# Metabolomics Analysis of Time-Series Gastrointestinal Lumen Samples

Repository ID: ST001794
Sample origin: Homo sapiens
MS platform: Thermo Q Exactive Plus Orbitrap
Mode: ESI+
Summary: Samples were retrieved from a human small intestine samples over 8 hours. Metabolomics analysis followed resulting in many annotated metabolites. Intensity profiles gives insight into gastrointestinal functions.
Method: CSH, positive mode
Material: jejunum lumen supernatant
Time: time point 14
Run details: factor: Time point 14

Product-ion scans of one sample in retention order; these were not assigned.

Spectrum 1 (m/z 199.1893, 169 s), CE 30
74.097	1
83.086	1
199.189	100

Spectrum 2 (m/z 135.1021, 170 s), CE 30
73.065	100

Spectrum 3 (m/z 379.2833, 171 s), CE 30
379.283	100

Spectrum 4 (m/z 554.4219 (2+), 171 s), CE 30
83.086	4
95.086	3
112.028	7
149.013	5
207.133	5
223.050	4
244.152	15
321.211	7
339.222	20
339.289	3
357.232	3
376.275	100
376.776	27
395.248	3

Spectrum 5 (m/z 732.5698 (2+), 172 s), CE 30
112.029	5
149.012	3
207.133	4
223.050	3
244.152	12
244.654	3
321.211	5
339.222	15
339.289	3
340.225	3
376.275	100
376.776	56
377.277	6
395.249	3

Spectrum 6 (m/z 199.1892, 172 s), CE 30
74.097	1
199.189	100

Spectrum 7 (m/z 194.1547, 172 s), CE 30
135.044	3
194.155	100

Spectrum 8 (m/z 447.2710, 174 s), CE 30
90.977	44
117.924	2
149.024	3
379.284	100

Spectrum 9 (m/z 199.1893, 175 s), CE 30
74.097	1
83.086	1
199.189	100

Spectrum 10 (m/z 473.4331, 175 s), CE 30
71.086	4
88.112	100

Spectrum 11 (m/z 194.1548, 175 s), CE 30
98.060	1
135.044	5
194.155	100

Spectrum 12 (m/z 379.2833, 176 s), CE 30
196.974	3
379.283	100

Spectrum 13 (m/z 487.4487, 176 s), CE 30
85.101	11
102.128	100
199.568	4

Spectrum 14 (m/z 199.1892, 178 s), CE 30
74.097	1
83.085	1
199.189	100

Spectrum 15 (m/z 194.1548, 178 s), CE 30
98.060	1
135.044	5
194.155	100

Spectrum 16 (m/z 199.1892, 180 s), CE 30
74.097	1
83.086	1
199.189	100

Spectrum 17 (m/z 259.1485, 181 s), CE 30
74.472	87
183.990	91
202.539	100

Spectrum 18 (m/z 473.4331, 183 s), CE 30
71.086	5
88.112	100

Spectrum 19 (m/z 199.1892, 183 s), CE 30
74.097	1
83.086	1
100.076	1
199.189	100

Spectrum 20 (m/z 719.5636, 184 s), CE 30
79.948	3
79.954	1
179.882	1
179.901	1
393.281	2
467.320	2
719.564	100

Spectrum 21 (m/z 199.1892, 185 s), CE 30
74.096	1
199.189	100

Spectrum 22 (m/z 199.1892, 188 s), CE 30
74.096	1
83.086	1
199.189	100

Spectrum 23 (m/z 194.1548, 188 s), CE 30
98.060	1
135.044	4
194.155	100

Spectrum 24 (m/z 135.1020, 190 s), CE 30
73.065	100

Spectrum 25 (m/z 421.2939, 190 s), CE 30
339.289	1
421.294	100

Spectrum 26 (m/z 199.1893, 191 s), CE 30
74.097	1
199.189	100

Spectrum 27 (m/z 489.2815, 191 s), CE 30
90.977	21
421.294	100

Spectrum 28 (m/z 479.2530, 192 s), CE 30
80.948	100
88.112	3
421.294	8

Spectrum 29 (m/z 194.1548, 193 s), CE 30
98.060	1
104.071	1
135.044	5
194.155	100

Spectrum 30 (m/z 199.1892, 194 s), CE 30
74.097	1
199.189	100

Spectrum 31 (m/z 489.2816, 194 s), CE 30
90.977	26
421.294	100

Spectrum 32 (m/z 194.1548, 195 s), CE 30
98.060	1
135.044	4
194.155	100

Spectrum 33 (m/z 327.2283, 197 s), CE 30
327.228	100

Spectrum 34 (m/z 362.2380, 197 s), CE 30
321.211	29
339.222	100
357.232	12

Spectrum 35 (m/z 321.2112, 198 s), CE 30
72.960	1
74.976	1
92.986	1
321.211	100

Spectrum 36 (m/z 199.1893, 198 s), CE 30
74.097	1
83.086	1
199.189	100

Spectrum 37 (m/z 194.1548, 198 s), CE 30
98.060	1
104.071	2
135.045	5
194.155	100

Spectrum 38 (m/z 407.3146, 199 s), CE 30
70.269	1
78.482	1
197.900	5
238.369	1
304.186	1
407.315	100

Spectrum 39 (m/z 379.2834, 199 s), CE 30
74.888	3
83.011	5
147.142	3
319.299	6
338.187	6
339.220	6
356.196	14
358.279	5
379.280	100

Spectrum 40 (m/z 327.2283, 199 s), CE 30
73.917	1
95.114	1
98.984	1
279.736	1
327.228	100

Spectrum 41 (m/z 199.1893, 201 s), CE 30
74.097	1
83.086	1
199.189	100

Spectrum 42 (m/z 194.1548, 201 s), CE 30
98.060	1
104.071	1
135.045	5
194.155	100

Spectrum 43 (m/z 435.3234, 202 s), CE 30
72.427	20
105.626	19
119.099	19
131.261	21
159.331	20
197.859	34
197.879	100
201.472	17

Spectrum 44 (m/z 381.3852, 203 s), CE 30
88.907	100
160.215	93
169.097	98
174.630	99

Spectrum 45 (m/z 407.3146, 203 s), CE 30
128.025	3
265.040	3
357.765	3
407.315	100

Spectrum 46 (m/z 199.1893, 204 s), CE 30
74.097	1
199.189	100

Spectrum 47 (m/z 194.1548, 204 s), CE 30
98.060	1
135.044	4
194.155	100

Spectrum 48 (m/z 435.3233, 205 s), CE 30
90.977	100
95.019	70
160.828	70
333.849	68

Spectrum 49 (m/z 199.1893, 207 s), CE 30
74.097	1
199.189	100

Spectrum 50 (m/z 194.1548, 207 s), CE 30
98.060	1
135.044	4
194.155	100

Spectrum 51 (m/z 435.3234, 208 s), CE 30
96.196	82
121.634	82
139.139	89
141.271	100
147.137	89
196.381	100
331.919	98

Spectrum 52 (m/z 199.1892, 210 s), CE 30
74.097	1
111.117	1
199.189	100

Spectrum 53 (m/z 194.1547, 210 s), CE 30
98.060	1
135.045	4
194.155	100

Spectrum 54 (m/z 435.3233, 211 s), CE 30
85.578	23
98.660	25
149.024	37
235.128	25
304.175	100
372.537	28

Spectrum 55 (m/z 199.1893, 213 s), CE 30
74.097	1
100.076	1
199.189	100

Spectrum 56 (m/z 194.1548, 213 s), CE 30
98.060	1
135.045	4
194.155	100

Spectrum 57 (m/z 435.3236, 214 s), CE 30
90.977	100
129.229	83
135.491	82
153.861	87
373.525	85

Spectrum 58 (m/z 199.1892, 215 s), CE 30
74.097	1
199.189	100

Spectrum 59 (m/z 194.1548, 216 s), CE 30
98.060	1
135.045	5
194.155	100

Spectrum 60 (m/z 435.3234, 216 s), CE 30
89.584	81
130.530	83
146.439	91
269.573	100

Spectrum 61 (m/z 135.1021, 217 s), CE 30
73.065	100

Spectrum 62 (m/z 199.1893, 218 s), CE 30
74.097	1
100.076	1
199.189	100

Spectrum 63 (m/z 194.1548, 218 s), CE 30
98.060	1
135.045	4
194.155	100

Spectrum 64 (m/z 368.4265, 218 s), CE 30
92.103	1
92.109	1
368.426	100

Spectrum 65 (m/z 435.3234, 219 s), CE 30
87.367	67
90.878	71
90.977	100
203.357	82
231.549	71
346.713	72

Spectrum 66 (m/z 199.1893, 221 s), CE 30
74.097	1
98.105	1
100.076	1
111.117	1
199.189	100

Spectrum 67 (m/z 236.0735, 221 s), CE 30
104.071	40
141.001	22
219.048	100
236.072	7

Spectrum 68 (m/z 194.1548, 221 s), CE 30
98.060	1
135.045	5
194.155	100

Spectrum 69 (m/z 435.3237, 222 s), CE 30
84.820	83
104.384	100
117.055	78
131.355	89
156.773	87
191.871	86

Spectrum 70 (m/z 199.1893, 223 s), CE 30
74.097	1
83.086	1
98.105	1
199.189	100

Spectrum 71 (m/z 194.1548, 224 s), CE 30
98.060	1
104.071	1
135.045	5
194.155	100

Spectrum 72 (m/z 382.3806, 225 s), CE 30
91.954	79
232.922	100
338.901	85

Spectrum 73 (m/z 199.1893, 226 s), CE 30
74.097	1
199.189	100

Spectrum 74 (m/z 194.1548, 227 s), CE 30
98.060	1
104.071	1
135.044	6
194.155	100

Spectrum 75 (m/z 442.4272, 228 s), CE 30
72.762	91
76.564	100
135.473	87
136.954	89
174.341	82
200.970	91

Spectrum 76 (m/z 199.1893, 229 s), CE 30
74.097	1
83.086	1
100.076	1
199.189	100

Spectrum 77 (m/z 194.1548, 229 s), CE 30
98.060	1
135.045	5
194.155	100

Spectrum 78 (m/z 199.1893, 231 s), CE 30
74.097	1
111.117	1
199.189	100

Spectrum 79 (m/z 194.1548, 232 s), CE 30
84.044	1
98.060	1
135.045	5
194.155	100

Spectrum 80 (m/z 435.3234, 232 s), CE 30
72.704	87
74.061	86
88.432	90
109.501	90
203.604	100

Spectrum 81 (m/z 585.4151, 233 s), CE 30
91.036	1
118.898	1
180.946	1
200.899	2
585.415	100

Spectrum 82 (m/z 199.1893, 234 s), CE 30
74.097	1
83.086	1
199.189	100

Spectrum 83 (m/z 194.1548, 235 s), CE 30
98.060	1
135.044	4
194.155	100

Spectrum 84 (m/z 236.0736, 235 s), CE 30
104.071	48
141.001	21
171.121	7
219.049	100
236.072	5

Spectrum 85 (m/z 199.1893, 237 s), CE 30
74.097	1
199.189	100

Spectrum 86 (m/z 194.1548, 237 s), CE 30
98.060	1
135.045	4
194.155	100

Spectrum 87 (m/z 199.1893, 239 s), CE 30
74.097	1
199.189	100

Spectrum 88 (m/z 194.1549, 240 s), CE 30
98.060	1
135.045	4
194.155	100

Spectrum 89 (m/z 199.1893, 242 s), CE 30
74.097	1
100.076	1
199.189	100

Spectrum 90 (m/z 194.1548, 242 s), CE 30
98.060	1
135.045	4
194.155	100

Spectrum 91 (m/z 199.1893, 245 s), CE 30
74.097	1
84.089	1
199.190	100
